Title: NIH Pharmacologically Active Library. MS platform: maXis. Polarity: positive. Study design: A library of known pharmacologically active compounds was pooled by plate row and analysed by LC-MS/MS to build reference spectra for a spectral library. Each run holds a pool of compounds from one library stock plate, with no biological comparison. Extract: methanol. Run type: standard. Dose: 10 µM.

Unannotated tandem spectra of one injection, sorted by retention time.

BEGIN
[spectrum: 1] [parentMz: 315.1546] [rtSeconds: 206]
(55.006,13)
(100.085,15)
(100.113,18)
(137.027,13)
(139.052,14)
(139.868,13)
(147.081,17)
(154.063,13)
(167.072,15)
(173.961,13)
(177.060,12)
(180.077,18)
(181.097,14)
(187.043,33)
(194.099,15)
(198.037,100)
(200.050,27)
(212.039,12)
(220.129,13)
(222.129,12)
(228.971,12)
(239.064,12)
(240.075,16)
(252.083,51)
(253.099,20)
(296.208,14)
(298.136,12)
(313.149,13)
END

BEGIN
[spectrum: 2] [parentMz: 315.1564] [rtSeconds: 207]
(49.902,5)
(64.933,6)
(92.049,5)
(98.096,6)
(100.113,10)
(101.119,5)
(115.054,5)
(128.062,5)
(154.066,8)
(159.906,5)
(166.060,5)
(180.084,18)
(195.061,5)
(196.070,5)
(198.036,100)
(198.805,5)
(199.041,38)
(200.046,12)
(204.952,6)
(212.050,12)
(236.055,7)
(238.069,21)
(238.802,6)
(239.075,5)
(252.082,23)
(253.090,11)
(270.095,7)
(274.123,5)
END

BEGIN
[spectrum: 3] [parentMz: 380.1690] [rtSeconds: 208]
(96.085,32)
(98.099,39)
(99.101,23)
(116.100,33)
(122.024,30)
(123.117,19)
(128.953,24)
(130.932,32)
(144.042,50)
(151.049,21)
(170.023,18)
(212.962,25)
(219.114,75)
(220.116,22)
(223.886,6)
(229.885,15)
(237.134,100)
(238.126,18)
(248.006,27)
(265.878,12)
(297.020,22)
(309.010,39)
(313.202,19)
(346.157,27)
END

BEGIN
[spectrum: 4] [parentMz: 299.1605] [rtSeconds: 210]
(57.989,17)
(77.078,18)
(93.076,18)
(98.057,28)
(128.144,24)
(129.146,18)
(144.075,17)
(145.051,18)
(153.898,19)
(167.044,17)
(171.150,100)
(180.080,52)
(181.082,27)
(200.957,18)
(202.122,19)
(206.102,20)
(212.050,79)
(214.046,23)
(222.070,17)
(226.065,19)
(231.963,20)
(239.053,17)
(241.089,19)
(252.087,24)
(294.130,93)
(294.183,17)
(295.094,21)
(295.122,19)
END

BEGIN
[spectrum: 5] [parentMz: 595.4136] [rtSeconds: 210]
(98.056,17)
(128.145,25)
(152.020,14)
(160.866,13)
(172.152,17)
(213.084,10)
(293.187,15)
(309.161,14)
(310.135,17)
(318.096,16)
(320.123,15)
(322.892,11)
(337.162,13)
(343.061,15)
(351.256,10)
(352.169,100)
(354.170,16)
(378.150,17)
(379.148,23)
(380.147,14)
(384.393,18)
(393.010,10)
(417.142,16)
(425.263,30)
(426.266,19)
(426.277,14)
(449.882,13)
(564.336,16)
END

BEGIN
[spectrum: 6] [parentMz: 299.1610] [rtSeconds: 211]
(98.061,27)
(98.104,22)
(100.111,46)
(105.071,24)
(145.051,24)
(171.149,41)
(178.988,24)
(179.072,75)
(180.080,78)
(184.110,24)
(186.053,24)
(187.071,23)
(196.031,25)
(201.025,23)
(202.109,28)
(206.083,30)
(206.105,28)
(212.052,84)
(213.052,26)
(213.128,26)
(224.096,24)
(250.114,25)
(252.087,23)
(253.138,24)
(262.108,25)
(281.080,26)
(294.132,100)
(295.136,40)
END

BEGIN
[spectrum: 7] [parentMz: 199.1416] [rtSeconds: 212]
(93.049,22)
(98.967,25)
(112.906,23)
(113.964,19)
(116.979,17)
(118.052,18)
(119.048,17)
(130.025,20)
(131.048,27)
(134.989,29)
(136.020,25)
(138.955,21)
(140.047,19)
(141.994,19)
(145.971,23)
(147.835,17)
(154.032,26)
(157.986,21)
(170.064,100)
(175.978,23)
(176.964,19)
(179.062,16)
(180.076,16)
(192.003,18)
(194.091,18)
END

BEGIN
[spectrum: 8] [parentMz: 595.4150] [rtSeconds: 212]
(98.060,45)
(171.146,100)
(186.899,35)
(202.974,43)
(236.156,37)
(259.069,30)
(272.035,43)
(295.191,36)
(296.040,32)
(305.014,44)
(313.072,42)
(325.329,37)
(339.011,34)
(352.175,33)
(353.183,62)
(354.993,45)
(368.400,52)
(374.191,32)
(379.158,29)
(412.982,49)
(425.280,42)
(451.247,43)
(458.932,45)
(478.960,37)
(479.980,32)
(539.255,31)
(550.311,37)
(568.974,31)
END

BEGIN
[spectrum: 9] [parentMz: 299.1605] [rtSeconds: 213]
(55.045,29)
(60.900,18)
(100.112,26)
(104.925,25)
(119.081,20)
(130.025,27)
(133.038,25)
(146.813,24)
(150.991,19)
(151.044,20)
(161.058,21)
(167.067,20)
(168.095,19)
(170.062,22)
(179.075,27)
(180.078,100)
(180.792,20)
(181.078,24)
(186.055,39)
(199.043,54)
(210.951,21)
(212.050,34)
(213.056,20)
(221.114,26)
(231.069,20)
(239.085,22)
(240.133,23)
(297.014,19)
END

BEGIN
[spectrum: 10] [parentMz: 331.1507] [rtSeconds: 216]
(48.966,17)
(64.968,14)
(91.055,15)
(152.071,17)
(154.063,24)
(158.916,14)
(159.069,16)
(180.078,25)
(187.016,16)
(198.035,100)
(198.793,14)
(198.855,14)
(199.042,36)
(200.035,33)
(200.039,29)
(201.240,14)
(205.092,18)
(209.043,14)
(209.917,14)
(212.047,26)
(213.058,16)
(214.079,15)
(221.996,15)
(241.146,14)
(253.090,67)
(254.108,30)
(275.955,17)
(294.135,15)
END

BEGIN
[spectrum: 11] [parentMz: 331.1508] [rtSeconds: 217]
(123.111,13)
(136.016,12)
(162.874,14)
(180.084,17)
(187.049,14)
(197.975,20)
(197.995,16)
(198.037,100)
(199.044,24)
(200.056,12)
(212.056,16)
(215.038,14)
(218.805,17)
(223.047,16)
(233.910,15)
(240.084,14)
(241.096,16)
(248.966,12)
(253.086,12)
(253.113,16)
(253.236,19)
(254.095,15)
(255.824,16)
(256.085,14)
(270.078,12)
(289.146,23)
(296.150,14)
(325.853,16)
END

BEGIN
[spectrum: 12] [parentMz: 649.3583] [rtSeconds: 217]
(223.142,9)
(242.068,9)
(254.067,9)
(267.826,9)
(352.170,10)
(352.881,11)
(355.113,12)
(361.170,10)
(363.120,10)
(373.121,10)
(401.216,9)
(410.825,9)
(417.130,9)
(418.843,9)
(479.178,9)
(491.203,12)
(492.170,9)
(507.201,10)
(522.194,9)
(560.282,11)
(563.267,9)
(578.273,9)
(591.276,12)
(592.277,16)
(593.277,9)
(594.332,9)
(620.317,10)
(649.349,100)
END

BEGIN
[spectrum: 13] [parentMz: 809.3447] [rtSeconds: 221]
(144.008,34)
(145.008,2)
(146.007,3)
(219.114,28)
(220.119,4)
(221.116,3)
(241.097,91)
(242.098,12)
(243.093,7)
(416.160,100)
(417.162,21)
(418.156,8)
END

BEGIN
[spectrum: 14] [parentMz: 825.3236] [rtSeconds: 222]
(65.886,20)
(192.077,23)
(219.112,60)
(220.118,21)
(241.088,35)
(257.071,35)
(315.026,22)
(332.043,26)
(352.137,21)
(365.989,18)
(370.852,23)
(376.886,31)
(394.177,57)
(416.134,18)
(432.132,100)
(433.123,75)
(434.115,23)
(435.178,17)
(437.207,22)
(451.162,26)
(490.087,19)
(515.827,23)
(520.902,18)
(573.083,23)
(581.058,18)
(612.849,20)
(616.174,18)
(619.984,19)
END

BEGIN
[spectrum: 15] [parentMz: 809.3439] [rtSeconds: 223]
(65.886,8)
(98.092,9)
(121.017,7)
(144.008,33)
(147.009,7)
(177.868,7)
(179.969,9)
(217.103,7)
(219.117,62)
(220.115,8)
(238.298,10)
(241.096,100)
(242.099,17)
(243.093,18)
(260.050,8)
(299.867,8)
(351.167,8)
(358.078,7)
(358.964,7)
(380.947,9)
(415.968,8)
(416.157,94)
(416.809,8)
(417.166,38)
(438.869,11)
(475.117,7)
(572.516,8)
(791.637,8)
END

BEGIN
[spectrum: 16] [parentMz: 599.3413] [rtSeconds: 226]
(105.074,12)
(107.966,13)
(125.902,21)
(159.078,18)
(190.921,15)
(198.107,17)
(258.185,15)
(283.116,12)
(288.098,17)
(293.822,14)
(299.147,14)
(302.905,15)
(305.348,12)
(307.027,14)
(310.037,15)
(310.875,15)
(311.160,100)
(311.904,13)
(312.166,21)
(326.657,14)
(327.123,12)
(358.425,16)
(364.157,18)
(433.951,12)
(452.745,21)
(482.989,15)
(488.178,13)
(570.333,16)
END

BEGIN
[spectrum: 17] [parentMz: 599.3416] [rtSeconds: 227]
(129.916,13)
(147.122,14)
(179.966,13)
(182.980,11)
(193.969,21)
(244.032,19)
(265.918,14)
(276.227,12)
(277.120,18)
(290.956,14)
(299.041,11)
(307.100,14)
(310.156,15)
(311.161,100)
(311.366,13)
(312.168,24)
(313.234,15)
(317.149,20)
(326.187,13)
(329.180,15)
(361.136,11)
(364.145,12)
(379.139,12)
(392.099,14)
(410.986,14)
(420.899,12)
(452.720,13)
(459.508,15)
END

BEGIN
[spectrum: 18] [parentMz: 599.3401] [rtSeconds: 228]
(101.005,13)
(133.066,16)
(134.079,17)
(145.064,17)
(151.069,13)
(171.092,20)
(189.079,20)
(200.114,14)
(201.039,18)
(201.098,16)
(247.927,17)
(252.106,17)
(270.926,13)
(276.961,17)
(310.124,16)
(311.161,100)
(312.166,28)
(325.095,15)
(330.182,13)
(339.065,19)
(356.994,13)
(359.122,14)
(361.129,13)
(366.156,19)
(436.940,13)
(453.248,16)
(487.043,15)
(596.332,14)
END

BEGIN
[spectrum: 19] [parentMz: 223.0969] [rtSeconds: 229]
(91.110,26)
(105.076,59)
(110.979,42)
(112.980,28)
(131.043,24)
(132.029,8)
(133.062,100)
(134.075,39)
(134.938,42)
(141.071,35)
(149.106,37)
(152.951,27)
(157.066,33)
(159.079,72)
(162.060,12)
(167.072,22)
(168.970,46)
(168.996,46)
(183.083,33)
(184.088,33)
(185.091,42)
(195.081,12)
(197.096,36)
(198.098,33)
(201.081,41)
(217.001,37)
END

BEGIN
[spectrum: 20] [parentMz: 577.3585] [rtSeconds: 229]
(69.039,12)
(105.073,13)
(133.064,58)
(134.067,15)
(141.007,12)
(143.073,14)
(145.058,12)
(157.064,82)
(158.067,17)
(159.077,57)
(163.110,14)
(167.079,11)
(169.082,13)
(183.081,21)
(185.099,21)
(197.091,29)
(211.112,18)
(213.136,12)
(214.129,12)
(227.143,56)
(228.144,18)
(241.303,14)
(253.096,12)
(253.155,100)
(254.162,36)
(271.169,33)
(289.183,25)
(295.143,13)
END

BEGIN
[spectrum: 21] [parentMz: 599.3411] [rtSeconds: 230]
(133.064,15)
(157.060,6)
(197.088,6)
(199.125,7)
(237.061,6)
(253.156,14)
(277.136,7)
(283.092,7)
(297.068,6)
(311.159,100)
(312.161,26)
(313.176,6)
(316.203,6)
(317.146,7)
(317.660,7)
(318.163,6)
(326.165,19)
(326.665,6)
(329.171,8)
(343.972,6)
(345.143,6)
(346.143,7)
(355.431,7)
(381.168,9)
(382.202,6)
(452.240,6)
(452.740,7)
(453.248,5)
END

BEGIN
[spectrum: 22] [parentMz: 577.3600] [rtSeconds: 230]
(71.080,16)
(85.898,14)
(105.072,17)
(120.991,18)
(129.075,14)
(133.064,66)
(134.066,22)
(157.062,34)
(159.080,89)
(163.110,17)
(173.100,24)
(175.079,17)
(179.206,14)
(183.079,19)
(185.102,18)
(186.097,16)
(197.096,25)
(201.117,14)
(211.110,19)
(213.125,17)
(217.074,13)
(227.138,26)
(253.154,100)
(254.157,15)
(293.197,14)
(295.136,14)
(301.119,15)
(513.267,21)
END

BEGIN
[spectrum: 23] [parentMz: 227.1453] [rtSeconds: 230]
(95.083,34)
(103.053,62)
(105.072,70)
(108.026,39)
(115.058,34)
(117.065,41)
(128.062,30)
(129.963,30)
(130.081,28)
(130.932,29)
(133.064,100)
(134.068,60)
(143.056,41)
(144.055,51)
(157.065,57)
(159.081,89)
(160.087,29)
(167.085,31)
(171.073,30)
(179.083,29)
(182.071,28)
(183.081,53)
(185.094,49)
(186.100,28)
(196.075,34)
(197.099,51)
(203.036,33)
(217.015,39)
END

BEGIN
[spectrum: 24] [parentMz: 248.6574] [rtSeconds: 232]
(120.954,59)
(133.063,100)
(134.057,44)
(140.044,49)
(142.051,54)
(146.045,53)
(148.056,81)
(152.946,35)
(156.975,60)
(157.054,55)
(160.047,60)
(160.069,71)
(168.916,42)
(184.115,73)
(198.101,55)
(213.127,54)
(236.951,64)
(239.076,52)
(240.082,53)
END

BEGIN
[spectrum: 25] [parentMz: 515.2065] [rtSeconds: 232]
(110.098,24)
(123.040,30)
(123.078,33)
(147.081,26)
(153.151,28)
(154.093,25)
(157.089,25)
(158.057,100)
(159.068,34)
(191.077,24)
(197.091,26)
(225.052,28)
(233.063,32)
(299.182,29)
(300.094,30)
(305.028,26)
(321.998,41)
(323.035,28)
(325.041,30)
(340.136,24)
(341.135,30)
(342.140,25)
(373.129,27)
(403.126,24)
(412.990,40)
(436.129,24)
(437.169,30)
(500.269,28)
END

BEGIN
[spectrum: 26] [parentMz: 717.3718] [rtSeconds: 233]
(109.057,34)
(147.080,47)
(159.083,37)
(163.077,32)
(171.083,61)
(173.093,29)
(197.096,40)
(211.113,28)
(227.149,29)
(237.125,68)
(253.119,51)
(255.135,48)
(263.143,49)
(264.145,42)
(265.158,53)
(267.136,57)
(277.158,51)
(281.152,29)
(283.178,36)
(295.170,43)
(296.175,27)
(305.153,45)
(313.178,88)
(314.173,30)
(323.157,45)
(341.171,100)
(359.183,82)
(360.189,36)
END

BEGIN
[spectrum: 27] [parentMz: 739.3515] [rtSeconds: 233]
(237.190,5)
(242.935,4)
(244.010,5)
(259.065,4)
(281.307,4)
(289.044,4)
(290.946,6)
(338.695,4)
(339.957,4)
(343.002,4)
(353.158,4)
(359.224,5)
(369.114,5)
(381.166,100)
(381.255,5)
(381.996,4)
(382.165,19)
(383.164,9)
(399.179,16)
(400.179,9)
(401.169,4)
(472.747,7)
(514.165,4)
(533.046,5)
(566.726,5)
(575.740,5)
(601.125,4)
(736.406,6)
END

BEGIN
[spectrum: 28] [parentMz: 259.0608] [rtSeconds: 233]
(46.013,68)
(71.024,56)
(97.968,63)
(115.063,44)
(119.024,56)
(123.115,45)
(124.990,55)
(129.069,69)
(132.029,45)
(133.038,60)
(139.003,47)
(146.026,57)
(152.061,49)
(156.046,69)
(158.056,63)
(160.024,46)
(161.096,100)
(162.024,44)
(172.084,43)
(179.073,43)
(189.047,54)
(192.096,47)
(193.069,66)
(199.005,53)
(210.090,64)
(221.015,53)
(225.094,54)
(239.144,49)
END

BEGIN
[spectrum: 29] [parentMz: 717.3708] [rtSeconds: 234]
(107.086,26)
(135.079,48)
(147.080,100)
(159.083,26)
(171.080,28)
(197.092,53)
(199.107,31)
(213.129,33)
(237.127,78)
(238.134,26)
(239.108,27)
(255.138,73)
(265.156,66)
(266.129,26)
(266.164,39)
(267.138,50)
(277.159,35)
(281.161,26)
(293.154,26)
(295.168,64)
(305.149,33)
(312.171,27)
(313.180,59)
(323.165,69)
(341.177,34)
(342.180,27)
(359.180,50)
(360.182,30)
END

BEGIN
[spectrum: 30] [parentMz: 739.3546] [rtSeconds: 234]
(163.212,5)
(166.933,5)
(171.078,6)
(196.028,5)
(225.118,5)
(225.850,5)
(235.199,7)
(239.304,5)
(268.742,5)
(277.757,5)
(297.985,5)
(304.082,6)
(318.227,6)
(322.206,7)
(348.665,8)
(352.141,5)
(359.247,5)
(370.875,6)
(377.977,5)
(379.154,5)
(381.166,100)
(382.169,34)
(383.176,16)
(394.942,5)
(399.175,26)
(462.521,6)
(557.764,6)
(635.428,5)
END
